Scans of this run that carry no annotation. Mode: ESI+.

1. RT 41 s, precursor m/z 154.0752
93.0201 7
114.0440 14
115.0040 10
125.0549 8
131.0171 9
133.0182 6
133.9750 10
134.0584 17
139.9949 14
147.0543 9
151.0310 8
154.0759 100

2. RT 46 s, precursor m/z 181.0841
95.0451 9
97.9684 7
99.9860 10
108.0917 12
126.0672 8
141.9577 7
145.0971 9
146.0139 9
153.1296 7
158.9571 8
159.9675 22
161.0492 9
163.0764 8
181.0831 100

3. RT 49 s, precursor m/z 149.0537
78.9994 13
95.0527 14
99.0029 16
105.0331 100
123.9591 8
130.0049 13
130.0825 12
130.9576 7
132.0053 14

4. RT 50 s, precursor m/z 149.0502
95.0478 8
97.0299 11
105.0327 100
106.0372 7
115.0129 21
121.9886 10
122.0166 9
132.0028 10
134.0390 9
135.1033 11
146.0487 12

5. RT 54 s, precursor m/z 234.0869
106.0348 70
107.0349 42
114.9856 63
151.9318 60
157.0483 56
159.0649 100
162.9911 44
167.0220 53
169.0201 49
187.1602 70
191.0509 58
192.9355 44
215.0162 51
225.0697 56

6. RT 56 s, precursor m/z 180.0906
111.9703 6
113.0455 7
118.0458 7
125.0959 8
127.0502 7
129.9750 6
143.1038 10
144.1093 6
148.0666 7
152.0672 6
162.0839 9
165.0485 6
171.0861 100
180.0909 98

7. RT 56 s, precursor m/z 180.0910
109.0381 7
118.0489 7
125.0970 5
129.0230 5
139.9657 5
141.0605 5
143.1056 10
159.0705 5
162.0818 9
166.0604 5
171.0860 79
171.2147 5
177.0457 5
180.0887 100

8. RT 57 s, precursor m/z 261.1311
107.0859 7
142.0594 6
143.0476 7
143.1054 14
150.0706 5
159.0314 5
162.0817 18
171.0836 45
173.0209 6
180.0884 100
182.0907 9
199.0586 6
217.0763 20
244.0483 9

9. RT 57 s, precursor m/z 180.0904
118.0447 7
125.0954 5
137.9973 4
143.1046 6
144.0617 7
151.0748 7
152.0522 4
157.9653 4
162.0820 9
171.0614 4
171.0862 53
172.0890 4
173.0476 9
180.0905 100

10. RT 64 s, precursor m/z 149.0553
98.9837 3
105.0337 25
107.0469 2
117.9629 2
118.0391 3
122.0081 2
132.0056 4
149.0593 100

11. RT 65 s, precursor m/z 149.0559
99.0810 2
105.0340 27
106.8958 3
124.9919 2
125.0181 2
134.0999 4
149.0591 100

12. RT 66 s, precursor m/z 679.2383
243.0948 6
259.7084 6
319.2034 5
330.9703 5
333.1967 10
337.1059 58
338.1038 11
365.0331 6
365.1330 100
366.1343 15
368.0795 6
384.9212 5
476.9900 5
533.0009 5

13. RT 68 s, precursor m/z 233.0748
93.0196 5
105.0302 4
125.0309 3
143.0389 5
143.1042 3
152.0743 3
164.9826 4
166.9827 5
188.9256 5
201.8863 3
208.9684 4
212.0446 6
212.1274 3
233.0783 100

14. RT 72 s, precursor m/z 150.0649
90.9736 15
105.0359 100
125.0155 19
126.0186 22
132.0116 25
135.1051 18
150.0629 70

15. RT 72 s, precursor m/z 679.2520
129.0504 6
209.0057 6
337.1069 63
365.1352 100
366.1369 19
422.9816 9
447.0025 6
451.0582 5
478.0400 6
498.9283 8
520.0860 6
542.9077 5
559.2740 7
560.4020 5

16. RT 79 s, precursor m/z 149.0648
84.9583 10
102.9717 8
105.0332 100
106.0343 6
108.9805 12
118.9995 12
120.0860 11
121.0993 12
122.0197 20
128.9457 14
131.9939 11
135.1029 12
145.0656 7

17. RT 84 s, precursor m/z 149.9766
105.0350 100
115.0106 9
122.0254 18
123.0852 9
126.9697 8
131.9964 6
134.9512 11
135.1064 8
136.1012 10
149.9770 79

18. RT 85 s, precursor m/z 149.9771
80.9950 3
93.8665 4
96.9595 4
102.9935 3
105.0320 20
106.0355 3
107.0437 6
110.9755 3
115.0081 4
118.9338 3
132.0046 8
146.0281 5
149.9766 100

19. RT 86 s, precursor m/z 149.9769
77.0401 5
105.0342 41
107.9538 6
122.0168 6
133.0869 5
135.1054 12
149.9765 100

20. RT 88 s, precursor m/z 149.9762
105.0315 30
122.0009 4
126.9735 6
128.0163 5
132.0015 8
149.9783 100

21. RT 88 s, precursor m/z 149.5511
89.9416 8
95.0849 19
105.0330 100
106.0350 15
132.0008 15

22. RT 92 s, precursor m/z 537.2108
143.1052 4
168.9899 4
223.0844 5
225.1065 11
234.9881 4
250.9500 4
288.2247 4
309.0482 4
337.1034 100
338.1052 29
339.1021 4
346.3974 7
372.4086 6
380.1064 4

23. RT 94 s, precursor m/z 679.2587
112.0538 4
337.0722 9
337.1049 45
338.1074 11
339.1128 4
365.1359 100
366.1371 10
426.6620 4

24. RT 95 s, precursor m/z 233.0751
105.0336 12
141.9709 5
149.8968 4
153.0020 5
164.9872 4
167.0231 6
188.9289 6
191.0607 6
197.0158 11
213.9386 4
215.0233 4
229.9858 5
233.0782 100

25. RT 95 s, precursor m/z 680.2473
337.0484 7
337.1007 56
338.1054 11
365.1358 100
366.1349 29
425.9474 5
479.0790 6
531.4981 5
591.5158 5
638.3802 4

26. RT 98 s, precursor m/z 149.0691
93.0735 7
102.9751 9
104.9066 6
105.0344 100
121.0308 10
139.1196 10

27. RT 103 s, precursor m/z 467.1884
187.0178 6
189.0440 6
197.0211 9
222.0199 7
237.0858 8
245.0865 6
278.0207 7
287.1300 7
303.9920 8
375.1144 7
380.0362 6
387.0359 10
449.1766 9
467.1905 100

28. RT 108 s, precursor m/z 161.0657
105.0408 9
113.9691 13
114.9690 8
116.9620 7
126.0447 18
131.9728 8
137.0135 9
137.0371 8
138.9977 5
139.0509 13
144.9977 6
148.0591 15
161.0663 100

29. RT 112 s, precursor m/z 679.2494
117.0572 6
337.1008 55
338.1034 13
365.1344 100
366.1416 15
367.1494 5
391.1031 4
458.9658 4

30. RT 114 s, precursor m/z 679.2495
185.0200 7
268.0207 6
337.1014 71
338.0726 6
338.1107 10
355.0494 7
357.1230 7
365.1350 100
366.1400 44
367.1484 13
369.1104 7
373.9158 8
434.0164 6
618.0149 8

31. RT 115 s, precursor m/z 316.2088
105.0322 11
149.0585 100
150.0622 12

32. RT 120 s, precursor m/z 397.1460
105.0282 8
182.9261 8
184.9955 8
235.0909 11
257.9787 10
285.0568 9
300.1734 9
335.1104 12
336.1030 10
337.0992 21
354.0576 10
373.6738 8
377.1677 9
397.1495 100

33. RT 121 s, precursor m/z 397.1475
181.0506 8
192.0556 9
197.0135 21
207.0462 11
215.0243 11
235.1017 12
239.0901 10
240.0281 12
306.0963 10
315.0578 10
344.0891 10
361.1984 10
389.0917 9
397.1440 100

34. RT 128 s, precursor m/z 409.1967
106.0387 9
127.0344 8
140.0509 8
149.0654 11
201.0472 8
337.1007 11
351.0879 7
361.0951 9
364.1148 8
364.9135 9
373.3953 7
391.1945 39
407.1949 11
409.1975 100

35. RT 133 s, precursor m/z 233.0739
98.9785 5
111.0767 6
150.0656 6
154.0360 6
158.9999 5
160.9904 5
177.0005 6
189.1278 6
192.0719 7
201.0847 6
207.0516 9
215.0224 7
222.0815 11
233.0764 100

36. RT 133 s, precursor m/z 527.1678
202.0604 12
263.0818 9
290.0493 9
337.1058 27
346.9910 10
350.0513 12
370.1335 16
390.1068 9
391.0541 9
395.0740 9
441.1416 10
465.1844 20
525.1509 8
527.1700 100

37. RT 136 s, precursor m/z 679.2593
337.1042 34
365.1335 100
366.1439 16

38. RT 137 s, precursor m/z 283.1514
98.0950 4
153.0568 3
169.9355 3
179.0750 6
199.0696 4
229.0022 3
236.0997 3
265.1120 4
265.1417 17
266.1483 4
266.1725 4
271.0855 3
281.1367 9
283.1521 100

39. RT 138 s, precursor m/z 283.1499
105.0387 6
139.0383 3
143.0955 3
177.0593 3
195.0451 4
214.0790 5
219.0209 3
222.1134 4
225.1077 4
249.0593 3
265.1441 15
279.9999 3
281.1361 19
283.1512 100

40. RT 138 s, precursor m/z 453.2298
146.9994 11
149.0596 10
175.0614 8
254.7838 9
265.0430 8
265.1440 9
279.0904 8
287.0663 11
329.1024 9
404.1479 11
435.2255 31
436.2151 11
451.1658 8
453.2317 100

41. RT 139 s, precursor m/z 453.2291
149.0557 9
181.0497 5
212.9326 5
261.0644 6
265.1371 6
333.1490 5
348.1241 7
361.0042 5
366.0429 6
374.1400 8
405.1178 7
435.2267 29
451.2472 5
453.2314 100

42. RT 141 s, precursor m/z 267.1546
81.0675 6
86.0963 5
99.0442 5
173.0881 7
187.0341 5
190.9978 6
203.1151 8
221.0755 5
227.0592 10
231.1197 7
232.1374 8
239.0880 7
248.0880 5
267.1559 100

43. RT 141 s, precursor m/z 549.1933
136.0423 7
149.0660 7
181.0519 7
233.0734 24
239.1320 8
242.0770 8
283.1517 12
337.1042 100
338.1040 31
350.9478 7
365.1335 19
536.6494 8
541.0079 7
549.1931 81

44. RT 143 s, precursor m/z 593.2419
236.1065 4
281.1014 5
281.1387 10
283.1487 10
285.1339 11
337.1071 18
349.1111 5
350.1126 7
365.1422 10
383.4324 4
447.1906 14
500.1794 5
522.1832 5
593.2413 100

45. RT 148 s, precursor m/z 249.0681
110.0280 71
142.0764 97
156.0659 61
159.0375 63
159.0817 74
161.0610 100
167.0225 61
187.0251 71
208.0730 95
213.0253 66
214.0539 63
218.0813 74
228.0575 71
231.0491 63

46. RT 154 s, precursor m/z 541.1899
192.9508 5
261.8894 5
329.0871 7
337.1051 42
338.1048 13
391.1526 5
401.1777 6
405.0253 5
498.4911 14
507.5035 11
523.2850 7
539.1849 6
539.2640 7
541.1880 100

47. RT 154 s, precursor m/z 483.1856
145.0476 15
170.0512 10
206.0943 10
207.0986 19
249.8413 10
257.0822 11
285.1107 12
297.1306 10
304.1217 10
321.1400 16
332.2115 10
340.9432 12
356.1245 10
481.2592 100

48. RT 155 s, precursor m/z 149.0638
105.0089 9
105.0339 100
105.0671 8
106.0341 6
135.1045 9
138.0298 10

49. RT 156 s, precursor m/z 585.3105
268.1555 13
319.1209 11
321.0892 12
337.1023 26
338.1105 20
338.1364 12
342.1359 12
364.1029 17
365.1575 14
467.1659 13
477.0062 15
512.0076 12
567.3036 38
585.3141 100

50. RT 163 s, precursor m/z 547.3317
89.0580 32
133.0860 85
177.1092 20
217.1443 12
219.0180 13
233.0764 20
249.1056 17
265.1641 17
307.1578 22
337.0673 14
337.1045 100
338.1079 23
439.1381 12
547.3274 61

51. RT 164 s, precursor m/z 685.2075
163.0763 8
181.0461 15
201.0544 8
267.1584 67
307.1526 10
325.0938 8
340.1219 8
345.1627 12
351.2132 8
369.2302 8
466.0673 11
573.1877 8
681.2352 8
685.2059 100

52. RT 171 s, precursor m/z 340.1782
105.0345 5
148.9974 3
151.0702 5
163.0757 13
197.0158 4
200.0349 5
223.0922 4
243.1186 4
244.0402 4
265.1412 5
271.0977 3
338.1082 75
338.1639 3
340.1811 100

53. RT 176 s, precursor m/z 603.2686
209.0479 5
227.0599 17
245.0706 36
263.0790 47
415.1635 100
416.1663 20
417.1687 5

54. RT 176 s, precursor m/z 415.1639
152.0794 4
227.0579 30
233.0853 4
245.0690 47
246.0842 5
263.0786 100
264.0819 12
413.1926 5
415.1635 96

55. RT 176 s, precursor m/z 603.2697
167.0726 10
209.0502 6
225.1214 6
227.0564 11
245.0702 41
263.0815 34
264.0875 6
267.1140 6
337.1040 7
365.1370 12
415.1641 100
416.1686 12
417.1499 6
433.1718 10

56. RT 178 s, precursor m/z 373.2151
89.0608 100
109.1001 18
124.0825 17
133.0851 46
135.1154 40
144.0769 45
149.0581 46
158.9926 13
166.0900 79
178.1128 17
179.0716 18
188.1034 28
211.1656 33
243.1219 12

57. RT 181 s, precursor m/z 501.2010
133.0885 5
167.0093 8
181.0734 6
203.0634 8
275.0955 8
293.0974 6
373.1022 7
397.1339 8
421.9977 6
463.2883 6
465.1214 5
498.6917 6
499.1818 11
501.2076 100

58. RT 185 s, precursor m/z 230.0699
105.0334 66
106.0365 10
149.0596 15
150.0630 13
163.0272 9
179.0016 18
181.0380 8
197.0127 26
207.0550 8
212.0976 4
215.0232 40
216.0264 5
225.0649 6
230.0695 100

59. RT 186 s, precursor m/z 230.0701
105.0335 56
106.0367 8
149.0596 22
150.0619 15
160.9905 7
163.0284 9
179.0010 11
181.0361 5
197.0129 24
207.0538 6
212.0990 4
215.0220 41
225.0640 6
230.0693 100

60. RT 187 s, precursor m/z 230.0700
105.0333 65
106.0366 7
149.0591 13
150.0629 17
160.9901 4
163.0281 8
179.0013 8
181.0377 7
197.0116 24
207.0535 4
212.0964 5
215.0225 39
225.0637 8
230.0703 100

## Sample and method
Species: Homo sapiens
MS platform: maXis
This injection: material: feces
Data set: Danone fermentation study
